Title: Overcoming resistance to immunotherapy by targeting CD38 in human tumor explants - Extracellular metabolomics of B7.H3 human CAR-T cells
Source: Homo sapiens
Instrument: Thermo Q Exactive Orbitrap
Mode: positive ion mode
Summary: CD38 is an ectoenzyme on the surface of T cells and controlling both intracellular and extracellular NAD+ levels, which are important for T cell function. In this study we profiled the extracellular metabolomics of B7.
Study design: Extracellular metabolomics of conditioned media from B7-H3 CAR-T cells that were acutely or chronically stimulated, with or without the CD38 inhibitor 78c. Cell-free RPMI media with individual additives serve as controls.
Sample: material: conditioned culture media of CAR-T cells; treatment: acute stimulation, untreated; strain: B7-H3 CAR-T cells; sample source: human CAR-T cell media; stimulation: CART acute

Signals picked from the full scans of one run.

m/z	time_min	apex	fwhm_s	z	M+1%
186.076	8.24	7.3e5	26	-	-
158.154	8.24	6.8e5	54	-	-
152.047	8.24	6.5e5	85	-	-
142.575	8.24	5.1e5	8	-	-
164.067	8.24	4.4e5	20	-	-
271.092	8.24	4.3e5	15	-	-
155.107	8.24	4.0e5	53	-	-
186.088	8.24	3.9e5	35	-	-
301.139	8.24	3.3e5	23	-	-
365.174	8.26	4.5e5	24	-	-
291.640	8.27	8.8e5	55	-	-
245.113	8.27	4.9e5	13	-	-
951.489	8.27	4.5e5	25	-	-
232.082	8.29	2.1e6	14	-	-
167.053	8.29	1.5e6	6	-	-
166.046	8.29	1.4e6	9	-	-
166.063	8.29	6.2e5	12	-	-
158.056	8.29	4.7e5	16	-	-
331.099	8.29	4.4e5	8	-	-
166.041	8.29	3.9e5	9	-	-
166.112	8.29	3.8e5	9	-	-
173.103	8.29	3.3e5	59	-	-
950.711	8.31	2.2e6	23	-	-
231.145	8.31	1.9e6	14	-	-
75.026	8.31	1.7e6	12	-	-
255.134	8.31	4.8e5	13	-	-
171.064	8.31	3.5e5	9	-	-
141.030	8.31	3.2e5	26	-	-
238.071	8.33	3.0e6	13	1	10
114.066	8.33	2.8e6	16	-	-
74.024	8.33	2.2e6	12	-	-
242.066	8.33	1.9e6	10	1	10
330.058	8.33	1.4e6	14	1	14
951.267	8.33	1.1e6	21	-	-
204.009	8.33	1.1e6	10	-	-
951.378	8.33	7.2e5	10	-	-
154.044	8.33	6.2e5	13	-	-
457.149	8.33	5.4e5	9	-	-
313.032	8.33	4.8e5	18	-	-
243.109	8.33	4.7e5	14	-	-
128.107	8.33	4.1e5	79	-	-
377.141	8.33	3.8e5	12	-	-
178.123	8.33	3.6e5	24	-	-
293.113	8.33	3.4e5	14	-	-
407.064	8.33	3.3e5	10	-	-
950.822	8.35	1.9e6	26	3	91
226.071	8.35	1.1e6	15	-	-
855.941	8.35	7.2e5	21	-	-
245.077	8.35	6.0e5	23	-	-
387.019	8.35	5.4e5	15	-	-
382.064	8.35	5.0e5	10	-	-
354.103	8.35	4.8e5	25	-	-
285.072	8.35	3.9e5	13	-	-
325.016	8.35	3.2e5	13	-	-
309.042	8.37	3.0e6	14	1	7
230.127	8.37	8.6e5	12	-	-
408.060	8.37	6.2e5	13	-	-
494.152	8.37	5.7e5	9	-	-
498.111	8.37	3.2e5	9	-	-
440.157	8.39	1.2e6	13	1	25
394.137	8.39	4.3e5	12	-	-
395.133	8.41	1.8e6	10	1	15
950.488	8.41	5.1e5	33	-	-
229.141	8.41	4.9e5	10	-	-
697.994	8.41	3.8e5	15	-	-
287.060	8.43	2.7e6	13	-	-
391.182	8.43	1.8e6	13	1	13
137.035	8.43	1.3e6	12	-	-
279.119	8.43	1.3e6	16	-	-
373.151	8.43	1.1e6	10	-	-
212.103	8.43	9.2e5	43	-	-
440.218	8.43	9.1e5	13	-	-
303.090	8.43	8.8e5	12	-	-
251.039	8.43	8.1e5	10	-	-
308.046	8.43	7.5e5	13	-	-
251.111	8.43	7.2e5	9	-	-
286.064	8.43	6.3e5	10	-	-
218.114	8.43	5.6e5	10	-	-
499.108	8.43	5.6e5	12	-	-
390.178	8.43	4.1e5	10	-	-
233.028	8.43	3.9e5	10	-	-
344.091	8.43	3.3e5	7	-	-
269.050	8.43	3.3e5	10	-	-
372.155	8.43	3.2e5	6	-	-
167.045	8.45	1.5e6	12	-	-
225.048	8.45	1.2e6	9	-	-
247.058	8.45	8.6e5	9	-	-
184.108	8.45	6.8e5	22	-	-
218.077	8.45	4.7e5	12	-	-
199.083	8.45	4.7e5	8	-	-
221.113	8.45	3.5e5	11	-	-
385.136	8.45	3.3e5	10	-	-
169.061	8.47	6.5e5	13	-	-
275.135	8.47	3.7e5	14	-	-
360.086	8.47	3.6e5	9	-	-
175.085	8.47	3.2e5	11	-	-
256.093	8.49	2.9e6	10	1	11
276.144	8.49	2.1e6	10	1	15
258.110	8.49	1.4e6	11	-	-
70.065	8.49	5.9e5	16	-	-
